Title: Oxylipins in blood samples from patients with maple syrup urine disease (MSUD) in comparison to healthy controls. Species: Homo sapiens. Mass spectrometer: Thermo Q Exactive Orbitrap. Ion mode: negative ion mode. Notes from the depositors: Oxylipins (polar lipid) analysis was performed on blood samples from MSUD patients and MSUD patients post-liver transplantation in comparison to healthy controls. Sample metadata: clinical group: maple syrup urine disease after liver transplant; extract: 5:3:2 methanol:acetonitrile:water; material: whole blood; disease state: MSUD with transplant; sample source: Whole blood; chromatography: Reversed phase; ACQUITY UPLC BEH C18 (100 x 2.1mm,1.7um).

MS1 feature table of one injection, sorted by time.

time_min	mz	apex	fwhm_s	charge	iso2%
3.08	327.135	1.2e5	3	-	-
3.08	297.051	5.9e4	3	-	-
3.08	160.981	3.7e4	19	-	-
3.08	144.897	3.7e4	60	-	-
3.10	331.177	4.0e4	2	-	-
3.10	343.130	1.4e5	3	-	-
3.10	311.666	8.7e4	3	-	-
3.10	329.085	4.5e4	2	-	-
3.10	207.102	3.9e4	9	-	-
3.11	624.340	2.9e5	3	1	-
3.11	509.240	4.0e5	3	1	-
3.11	531.222	4.2e4	2	-	-
3.11	174.962	3.8e4	16	-	-
3.11	646.321	3.8e4	2	-	-
3.12	372.902	6.7e4	80	-	-
3.12	508.268	4.0e4	2	-	-
3.12	249.113	3.7e4	8	-	-
3.13	221.118	3.4e5	4	1	-
3.13	464.302	2.6e5	3	-	-
3.13	188.884	1.1e5	156	-	-
3.13	289.106	7.3e4	4	-	-
3.13	256.192	4.7e4	3	-	-
3.13	290.934	3.9e4	76	-	-
3.13	192.889	3.7e4	70	-	-
3.13	216.937	3.7e4	53	-	-
3.13	265.144	4.1e4	11	-	-
3.14	159.981	5.1e4	93	-	-
3.14	164.943	4.2e4	88	-	-
3.15	427.216	1.1e5	4	-	-
3.15	511.255	4.3e5	3	1	-
3.15	533.238	4.8e4	2	-	-
3.16	721.382	1.0e5	3	1	-
3.16	401.201	9.2e4	4	1	-
3.16	399.185	3.6e4	3	-	-
3.17	295.132	4.6e4	3	-	-
3.17	191.883	1.3e5	136	-	-
3.17	204.966	8.5e4	137	-	-
3.17	116.924	3.9e4	26	-	-
3.18	631.242	3.3e5	3	1	8
3.18	443.156	1.4e5	3	1	-
3.18	215.165	1.2e5	5	-	-
3.18	180.102	6.9e4	4	-	-
3.18	223.134	6.5e4	5	-	-
3.18	175.027	5.1e4	98	-	-
3.18	174.963	4.4e4	15	-	-
3.18	653.224	4.3e4	2	-	-
3.18	255.822	3.7e4	44	-	-
3.18	161.885	6.7e4	175	-	-
3.19	160.975	2.3e5	10	-	-
3.19	315.182	2.0e5	3	1	-
3.19	129.091	8.6e4	5	-	-
3.19	159.884	4.4e4	162	-	-
3.20	399.221	2.8e5	4	1	-
3.20	471.243	1.8e5	3	1	-
3.20	295.109	1.6e5	3	1	-
3.20	542.255	7.7e4	5	-	-
3.20	153.091	6.0e4	10	-	-
3.22	253.145	1.6e5	8	-	-
3.22	509.276	5.6e4	3	-	-
3.22	209.154	8.9e4	7	-	-
3.23	241.087	1.2e5	3	-	-
3.23	497.276	9.3e4	3	-	-
3.24	193.086	1.2e5	4	-	-
3.25	449.143	6.2e4	4	-	-
3.26	297.047	1.6e5	3	-	-
3.26	499.292	5.3e4	2	-	-
3.26	403.151	8.8e4	2	-	-
3.26	446.292	5.5e4	3	-	-
3.27	209.118	1.2e5	3	-	-
3.28	627.376	9.4e4	3	1	-
3.28	548.264	6.4e4	7	-	-
3.28	228.963	4.7e4	72	-	-
3.28	362.941	4.3e4	55	-	-
3.28	556.268	3.8e4	2	-	-
3.29	160.975	2.1e5	8	-	-
3.29	597.236	3.9e4	2	-	-
3.31	173.117	3.9e5	4	1	-
3.31	226.966	2.6e5	116	-	-
3.31	192.882	1.5e5	143	-	-
3.31	190.011	7.7e4	84	-	-
3.31	272.960	6.6e4	84	-	-
3.31	174.947	4.7e4	92	-	-
3.31	220.877	4.0e4	84	-	-
3.31	178.979	1.1e5	86	-	-
3.32	397.206	1.5e5	4	1	-
3.33	318.980	3.2e5	4	-	-
3.33	362.970	2.0e5	4	-	-
3.34	498.290	1.4e5	3	1	-
3.35	288.937	2.6e5	90	-	-
3.35	329.234	1.6e5	14	1	-
3.35	294.954	8.5e4	108	-	-
3.35	427.216	7.8e4	4	-	-
3.35	187.082	7.3e4	113	-	-
3.35	244.138	5.0e4	4	-	-
3.35	556.326	4.0e4	2	-	-
3.35	625.231	3.8e4	14	-	-
3.35	504.178	3.8e4	3	-	-
3.35	325.202	3.6e4	10	-	-
3.35	203.060	3.0e5	81	-	-
3.35	161.893	2.9e5	176	-	-
3.35	158.892	2.7e5	172	-	-
3.35	353.234	1.1e5	7	-	-
3.35	446.173	9.4e4	3	-	-
3.35	299.187	4.2e4	13	-	-
3.36	295.228	6.8e4	3	-	-
3.36	484.328	5.4e4	2	-	-
3.37	193.883	8.4e4	136	-	-
3.37	149.008	5.3e4	3	-	-
3.37	135.030	4.1e4	122	-	-
3.38	185.118	3.1e5	4	1	-
3.38	285.065	3.0e5	3	-	-
3.38	301.121	1.2e5	4	-	-
3.38	297.047	1.1e5	3	-	-
3.38	275.037	1.1e5	3	-	-
3.38	190.888	8.6e4	103	-	-
3.38	307.035	7.0e4	3	-	-
3.38	328.904	5.6e4	109	-	-
3.38	356.924	5.4e4	81	-	-
3.38	457.245	5.2e4	2	-	-
3.38	130.965	5.1e4	88	-	-
3.38	184.889	4.8e4	100	-	-
3.38	114.987	4.2e4	80	-	-
3.38	254.927	4.1e4	49	-	-
3.38	155.886	3.9e4	176	-	-
3.38	495.261	3.8e4	3	-	-
3.38	173.030	3.0e5	140	-	-
3.38	164.895	2.9e5	169	-	-
3.38	304.914	2.6e5	89	-	-
3.38	194.883	2.0e5	146	-	-
3.38	459.203	2.0e5	3	1	-
3.38	310.931	1.7e5	80	-	-
3.38	217.112	1.1e5	56	-	-
3.38	190.882	7.8e4	128	-	-
3.38	378.918	7.8e4	65	-	-
3.38	248.909	7.1e4	90	-	-
3.38	532.269	6.2e4	5	-	-
3.38	254.917	6.2e4	94	-	-
3.38	277.034	6.2e4	3	-	-
3.38	289.938	4.9e4	70	-	-
3.38	269.176	4.8e4	5	-	-
3.38	286.065	4.1e4	2	-	-
3.38	337.168	4.0e4	4	-	-
3.38	227.966	3.7e4	30	-	-
3.39	228.132	5.4e4	4	-	-
3.39	463.234	1.1e5	4	1	-
3.40	639.247	3.6e4	2	-	-
3.41	534.251	5.3e4	3	-	-
3.41	581.241	4.7e4	2	-	-
3.41	587.308	3.8e4	2	-	-
3.41	186.887	3.6e4	24	-	-
3.42	255.160	6.7e4	3	-	-
3.42	397.206	2.1e5	4	1	-
3.42	227.165	1.6e5	3	-	-
3.42	563.284	5.7e4	3	-	-
3.43	437.291	9.0e4	3	-	-
3.43	265.142	7.7e4	3	-	-
3.43	391.286	6.4e4	2	-	-
3.43	146.897	4.9e4	91	-	-
3.43	183.138	3.8e4	12	-	-
3.44	283.109	8.5e4	3	-	-
3.44	446.173	8.2e4	4	-	-
3.44	465.250	5.6e4	3	-	-
3.44	187.888	5.4e4	106	-	-
3.44	219.878	3.6e4	82	-	-
3.45	313.120	5.2e4	3	-	-
3.45	511.255	4.3e4	3	-	-
3.46	285.126	5.0e4	4	-	-
3.47	187.133	1.4e5	7	-	-
3.48	625.231	6.6e4	3	-	-
3.48	165.128	5.0e4	3	-	-
3.48	238.932	4.4e4	131	-	-
3.48	341.115	4.0e4	2	-	-
3.48	556.326	3.1e5	2	1	-
3.48	270.208	2.1e5	3	1	-
3.48	493.281	9.1e4	3	1	-
3.49	165.091	1.5e5	3	-	-
3.50	191.107	2.6e5	3	1	-
3.50	561.232	7.5e4	3	-	-
3.51	297.125	8.1e4	3	-	-
3.51	325.120	6.3e4	3	-	-
3.51	526.223	4.1e4	2	-	-
3.51	295.228	4.0e4	2	-	-
3.52	160.975	2.0e5	5	-	-
3.52	309.208	8.3e4	3	-	-
3.52	182.861	3.8e4	78	-	-
3.52	223.134	3.8e4	10	-	-
3.53	303.669	7.9e4	3	-	-
3.53	498.290	1.9e5	3	1	-
3.53	625.360	6.8e4	2	-	-
3.53	491.193	5.6e4	2	-	-
3.53	608.345	5.3e4	3	-	-
3.53	655.242	4.2e4	4	-	-
3.54	335.223	5.3e4	3	-	-
3.55	211.134	1.1e5	5	-	-
3.55	116.931	4.2e4	13	-	-
3.55	234.064	4.0e4	21	-	-
3.55	459.203	1.6e5	3	1	-
3.57	160.975	1.5e5	2	-	-
3.57	229.181	7.5e4	3	-	-
3.58	176.858	4.3e4	97	-	-
3.59	160.975	1.5e5	2	-	-
3.59	267.160	7.9e4	9	-	-
3.59	325.120	5.6e4	2	-	-
3.61	391.286	2.2e5	2	1	-
3.61	601.324	1.0e5	2	-	-
3.61	594.225	8.9e4	2	-	-
3.61	597.365	7.5e4	3	-	-
3.61	357.265	5.2e4	4	-	-
3.61	195.810	4.5e4	49	-	-
3.61	515.122	1.0e5	3	-	-
3.61	294.620	7.1e4	8	-	-
3.61	437.291	5.5e4	2	-	-
3.61	467.265	5.1e4	3	-	-
3.61	197.807	4.9e4	21	-	-
3.62	505.209	1.2e5	3	1	-
3.62	177.859	6.1e4	86	-	-
3.63	174.860	5.7e4	64	-	-
3.63	212.849	5.4e4	62	3	-
3.63	283.109	1.1e5	3	-	-
3.64	195.138	2.1e5	3	1	-
3.65	321.148	1.3e5	3	-	-
3.65	180.859	9.5e4	85	-	-
3.65	199.170	8.5e4	3	-	-
3.65	178.858	6.4e4	82	-	-
3.65	388.271	4.0e4	2	-	-
3.67	143.011	7.7e4	186	-	-
3.67	210.848	3.6e4	49	-	-
3.67	209.849	3.6e4	52	-	-
3.68	301.121	1.5e5	4	-	-
3.68	671.273	6.7e4	4	1	-
3.69	567.318	9.8e4	2	1	-
3.69	516.295	4.6e4	2	-	-
3.69	517.138	4.5e4	2	-	-
3.69	283.145	4.5e4	2	-	-
3.69	333.207	3.7e4	22	-	-
3.69	346.178	1.0e5	2	-	-
3.70	160.975	1.6e5	10	-	-
3.70	328.167	1.4e5	2	1	-
3.71	371.173	1.4e5	3	1	-
3.71	329.234	1.4e5	4	1	-
3.71	351.218	1.3e5	4	1	-
3.71	511.234	1.3e5	14	1	-
3.71	581.241	3.9e4	2	-	-
3.71	609.236	8.8e4	5	1	-
3.71	578.310	4.9e4	2	-	-
3.72	211.134	4.0e5	3	1	-
3.72	449.174	1.7e5	3	1	30
3.73	236.105	1.6e5	3	1	-
3.73	580.326	1.4e5	3	1	-
3.73	221.154	1.3e5	3	-	-
3.73	361.164	1.3e5	3	1	-
3.73	337.239	4.6e4	2	-	-
3.73	279.121	4.5e4	3	-	-
3.73	220.146	4.3e4	3	-	-
3.73	183.138	3.5e5	3	1	-
3.73	317.098	1.6e5	3	-	-
3.73	269.131	9.4e4	5	-	-
3.73	311.082	8.5e4	2	-	-
3.73	295.104	8.1e4	2	-	-
3.73	285.088	7.5e4	3	-	-
3.73	526.260	4.5e4	5	-	-
3.73	343.140	3.6e4	39	-	-
3.74	315.137	8.2e4	3	-	-
3.75	475.198	3.1e5	6	1	-
3.75	594.225	1.2e5	2	-	-
3.75	309.171	4.1e4	5	-	-
3.75	241.181	2.1e5	2	-	-
3.75	328.162	1.3e5	3	2	-
3.75	279.158	5.6e4	3	-	-
3.75	490.258	4.7e4	4	-	-
3.75	249.154	4.3e4	12	-	-
3.76	297.125	7.0e4	2	-	-
3.77	492.274	1.4e5	3	1	-
3.77	394.297	7.4e4	2	-	-
3.77	313.239	1.8e5	4	1	-
3.77	455.248	1.3e5	3	1	-
3.77	431.317	1.3e5	2	1	-
3.79	343.213	1.4e5	3	1	-
3.79	514.259	6.8e4	3	-	-
3.79	155.107	5.7e4	4	-	-
3.79	341.234	5.6e4	3	-	-
3.79	395.244	3.7e4	2	-	-
3.79	253.145	1.3e5	10	-	-
3.79	437.291	1.1e5	3	1	-
3.79	580.326	6.9e4	3	-	-
3.79	655.149	5.1e4	2	-	-
3.79	476.242	4.9e4	5	-	-
3.79	459.273	4.6e4	3	-	-
3.80	391.286	3.7e5	2	1	-
3.80	241.072	2.0e5	16	-	-
3.80	532.269	1.1e5	7	1	-
3.80	671.273	7.5e4	2	-	-
3.80	541.248	4.4e4	2	-	-
3.80	639.247	3.9e4	4	-	-
3.81	516.274	1.8e5	3	1	-
3.81	516.294	5.6e4	2	-	-
3.81	578.310	4.4e4	2	-	-
3.81	249.113	3.6e4	21	-	-
3.81	327.136	9.4e4	3	-	-
3.82	431.140	2.2e5	2	1	-
3.82	481.281	2.1e5	2	1	-
3.82	197.118	1.1e5	3	-	-
3.82	209.118	1.1e5	4	-	-
3.83	449.174	3.5e5	8	-	-
3.83	243.197	1.7e5	3	-	-
3.83	159.117	7.0e4	2	-	-
3.83	413.197	6.3e4	6	-	-
3.83	491.161	4.6e4	2	-	-
3.83	271.096	3.9e4	3	-	-
3.83	255.197	3.4e5	3	1	-
3.83	467.280	5.2e4	2	-	-
3.84	490.258	5.1e4	2	-	-
3.85	201.149	1.3e5	6	-	-
3.85	223.134	1.0e5	3	-	-
3.85	241.144	1.8e5	8	-	-
3.85	167.143	1.6e5	3	-	-
3.85	542.290	7.8e4	5	1	-
3.85	289.106	7.4e4	3	-	-
3.85	335.112	6.6e4	2	-	-
3.85	279.121	5.7e4	2	-	-
3.85	327.164	4.9e4	4	-	-
3.85	377.258	4.1e4	2	-	-
3.85	197.154	3.8e4	3	-	-
3.85	253.181	3.8e4	4	-	-
3.86	465.305	3.6e5	38	-	-
3.86	159.975	2.9e5	217	-	-
3.86	421.187	1.9e5	118	1	-
3.86	463.166	1.5e5	4	1	-
3.86	540.274	1.3e5	4	1	-
3.86	451.171	1.0e5	8	-	-
3.86	450.177	9.2e4	8	-	-
3.86	351.218	7.1e4	4	-	-
3.86	200.858	5.8e4	25	-	-
3.86	241.574	5.5e4	12	-	-
3.86	201.134	4.8e4	49	-	-
3.86	269.176	3.8e4	19	-	-
3.87	507.156	7.3e4	2	-	-
3.87	297.125	5.8e4	2	-	-
3.87	347.163	1.3e5	3	1	-
3.87	604.327	4.9e4	3	-	-
3.87	556.269	4.2e4	3	-	-
3.88	466.308	1.2e5	15	-	-
3.88	225.149	8.2e4	8	-	-
3.88	476.279	6.4e4	3	-	-
3.88	355.168	4.1e4	2	-	-
3.88	483.155	3.6e4	3	-	-
3.89	360.193	4.6e4	2	-	-
3.89	499.173	4.1e4	2	-	-
3.89	475.211	3.8e4	2	-	-
3.89	493.281	1.4e5	2	-	-
3.89	253.083	5.2e4	2	-	-
3.90	379.211	1.1e5	6	1	-
3.90	560.263	4.1e4	5	-	-
3.90	388.344	3.9e4	2	-	-
3.91	516.274	1.9e5	3	1	-
3.91	509.336	7.8e4	3	-	-
3.91	193.123	4.1e4	3	-	-
3.91	621.329	1.5e5	3	1	-
3.91	584.358	5.3e4	3	-	-
3.92	167.107	2.5e5	2	1	-
3.92	249.149	1.4e5	3	1	-
3.92	337.133	7.4e4	2	-	-
3.92	474.880	6.4e4	2	-	-
3.92	317.139	3.6e4	2	-	-
3.92	401.149	3.6e4	2	-	-
3.93	428.874	4.6e4	2	-	-
3.93	476.877	4.5e4	2	-	-
3.93	311.187	3.8e4	11	-	-
3.93	371.281	3.6e4	5	-	-
3.93	271.192	3.2e5	2	1	-
3.93	266.104	1.7e5	2	1	-
3.94	484.269	1.8e5	2	1	-
3.95	529.206	1.7e5	2	1	-
3.95	283.192	8.3e4	7	-	-
3.95	473.276	4.7e4	2	-	-
3.95	509.294	4.4e4	2	-	-
3.95	582.342	4.2e4	2	-	-
3.95	371.066	3.6e4	5	-	-
3.96	466.320	2.1e5	2	1	-
3.96	277.217	2.0e5	2	1	-
3.96	534.305	8.3e4	2	1	-
3.96	476.279	4.1e4	2	-	-
3.96	323.223	3.7e4	5	-	-
3.97	484.290	2.0e5	2	1	-
3.97	263.129	8.4e4	4	-	-
3.97	144.102	8.2e4	2	-	-
3.97	188.092	8.2e4	2	-	-
3.97	273.207	6.1e4	2	-	-
3.97	295.191	5.6e4	4	-	-
3.97	372.312	5.6e4	2	-	-
3.97	552.277	4.4e4	2	-	-
3.97	285.207	2.3e5	3	1	-
3.97	462.964	8.5e4	2	-	-
3.97	611.252	7.3e4	4	1	-
3.97	418.974	5.3e4	2	-	-
3.97	295.138	4.3e4	14	-	-
3.98	494.289	2.5e5	2	1	-
3.98	478.294	1.1e5	4	1	-
3.98	389.270	7.2e4	2	-	-
3.98	169.123	5.0e4	5	-	-
